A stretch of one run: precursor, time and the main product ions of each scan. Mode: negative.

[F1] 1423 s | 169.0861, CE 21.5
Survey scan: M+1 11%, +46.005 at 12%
++++ (>50%): 125.096
+++ (15-50%): 169.086
++ (4-15%): 71.049 125.060
+ (<4%): 56.074 56.906 63.000 97.064

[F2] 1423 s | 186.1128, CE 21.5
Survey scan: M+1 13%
++++ (>50%): 125.096 186.113
++ (4-15%): 158.891
+ (<4%): 55.922 142.095 142.123 142.897

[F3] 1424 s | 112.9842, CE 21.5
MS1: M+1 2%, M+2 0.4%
++++ (>50%): 68.994
++ (4-15%): 112.984
+ (<4%): 59.049

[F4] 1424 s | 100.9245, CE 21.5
++++ (>50%): 100.932
+++ (15-50%): 99.924 100.925
++ (4-15%): 100.966

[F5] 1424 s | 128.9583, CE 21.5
++++ (>50%): 85.028
+++ (15-50%): 54.993 75.920 80.034 99.924

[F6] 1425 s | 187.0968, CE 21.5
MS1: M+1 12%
++++ (>50%): 187.097
+++ (15-50%): 125.096
++ (4-15%): 158.892 159.893
+ (<4%): 99.924 115.920 126.099 142.897 143.897 169.086

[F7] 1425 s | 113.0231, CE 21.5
++++ (>50%): 68.994
+ (<4%): 59.049

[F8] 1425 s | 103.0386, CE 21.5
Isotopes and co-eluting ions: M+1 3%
++++ (>50%): 57.033
+++ (15-50%): 59.049 103.039
++ (4-15%): 100.924

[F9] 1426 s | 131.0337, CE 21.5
++++ (>50%): 87.044 113.925
+++ (15-50%): 85.064 99.925 131.034
++ (4-15%): 84.920 85.059 87.069

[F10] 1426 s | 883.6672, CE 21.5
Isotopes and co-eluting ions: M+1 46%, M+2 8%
++++ (>50%): 66.968 105.967 309.959 328.850 501.658 514.370 693.625

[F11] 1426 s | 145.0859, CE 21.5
++++ (>50%): 115.919
+++ (15-50%): 69.039 100.932
++ (4-15%): 83.049 99.080 99.924 101.059 101.932 116.919 145.086

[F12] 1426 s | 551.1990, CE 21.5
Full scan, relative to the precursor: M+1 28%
++++ (>50%): 112.984
++ (4-15%): 68.994
+ (<4%): 83.908 125.999 150.059 215.013 244.183 250.045 492.032

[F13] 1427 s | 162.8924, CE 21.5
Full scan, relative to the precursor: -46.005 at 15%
++++ (>50%): 162.893
++ (4-15%): 118.991 119.049
+ (<4%): 159.860

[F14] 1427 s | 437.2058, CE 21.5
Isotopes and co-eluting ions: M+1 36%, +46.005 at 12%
++++ (>50%): 112.984
++ (4-15%): 68.994 137.990
+ (<4%): 115.980 172.915 231.991 251.197 273.703 288.775 391.209

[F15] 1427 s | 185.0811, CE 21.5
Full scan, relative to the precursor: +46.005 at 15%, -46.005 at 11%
++++ (>50%): 68.985 141.091 156.894
+++ (15-50%): 68.981 125.096 140.899 185.081
++ (4-15%): 97.064 123.080 139.889

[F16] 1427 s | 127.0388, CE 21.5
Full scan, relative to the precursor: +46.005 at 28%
++++ (>50%): 83.049
+++ (15-50%): 55.017 70.024 127.040

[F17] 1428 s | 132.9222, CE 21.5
++++ (>50%): 115.919
+++ (15-50%): 132.922
++ (4-15%): 100.932 116.919
+ (<4%): 116.927

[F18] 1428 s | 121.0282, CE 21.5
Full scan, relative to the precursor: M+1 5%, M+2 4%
++++ (>50%): 121.028
++ (4-15%): 94.028 97.266
+ (<4%): 85.239

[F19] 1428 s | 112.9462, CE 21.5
++++ (>50%): 68.994
+ (<4%): 59.049

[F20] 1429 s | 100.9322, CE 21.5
++++ (>50%): 100.932
+ (<4%): 93.940

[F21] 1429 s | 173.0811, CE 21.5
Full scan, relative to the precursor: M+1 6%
++++ (>50%): 111.080 173.081
++ (4-15%): 59.012 99.924 115.920 116.927 127.111 129.878
+ (<4%): 129.055 129.091

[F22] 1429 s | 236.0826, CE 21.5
++++ (>50%): 176.025 178.040
+++ (15-50%): 91.930 103.919 174.008 203.940 204.940 236.083
++ (4-15%): 107.925 135.993

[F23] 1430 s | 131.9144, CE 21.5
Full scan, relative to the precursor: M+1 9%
++++ (>50%): 115.919
++ (4-15%): 99.924 100.932
+ (<4%): 66.042 71.040

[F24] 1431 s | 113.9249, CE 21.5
++++ (>50%): 68.994 69.998 113.925
++ (4-15%): 59.049 97.930
+ (<4%): 57.033 63.038

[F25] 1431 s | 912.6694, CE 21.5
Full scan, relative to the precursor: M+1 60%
++++ (>50%): 279.233 912.670
+++ (15-50%): 381.374
++ (4-15%): 71.001 71.005 650.443 866.629
+ (<4%): 590.430 627.981 887.042

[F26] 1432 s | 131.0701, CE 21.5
++++ (>50%): 87.044 113.925
+++ (15-50%): 85.064 99.924 131.070

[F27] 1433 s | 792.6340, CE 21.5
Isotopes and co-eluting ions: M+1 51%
++++ (>50%): 112.984
++ (4-15%): 68.994
+ (<4%): 61.080 121.063 490.156 525.632 721.960

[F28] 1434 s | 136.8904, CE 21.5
++++ (>50%): 136.891
+++ (15-50%): 93.033
++ (4-15%): 93.044
+ (<4%): 58.988 109.131

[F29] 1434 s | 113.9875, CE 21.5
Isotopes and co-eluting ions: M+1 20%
++++ (>50%): 68.994 69.998
+++ (15-50%): 113.988
++ (4-15%): 59.049 70.877 97.930
+ (<4%): 70.028 74.076

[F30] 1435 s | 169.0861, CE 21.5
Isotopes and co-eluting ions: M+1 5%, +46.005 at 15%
++++ (>50%): 125.096
+++ (15-50%): 169.086
++ (4-15%): 71.049 83.049 97.064 123.080 125.060
+ (<4%): 75.072 126.099

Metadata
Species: Solanum lycopersicum
Instrument: Thermo Q Exactive Plus Orbitrap
Run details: material: roots; treatment: control (no waterlogging); extract: isopropanol/chloroform/methanol lipid extraction; method: C30 reversed phase, negative mode; strain: Moneymaker; chromatography: Reversed phase; Thermo Accucore C30 (150 x 2.1mm,2.6um)
Study: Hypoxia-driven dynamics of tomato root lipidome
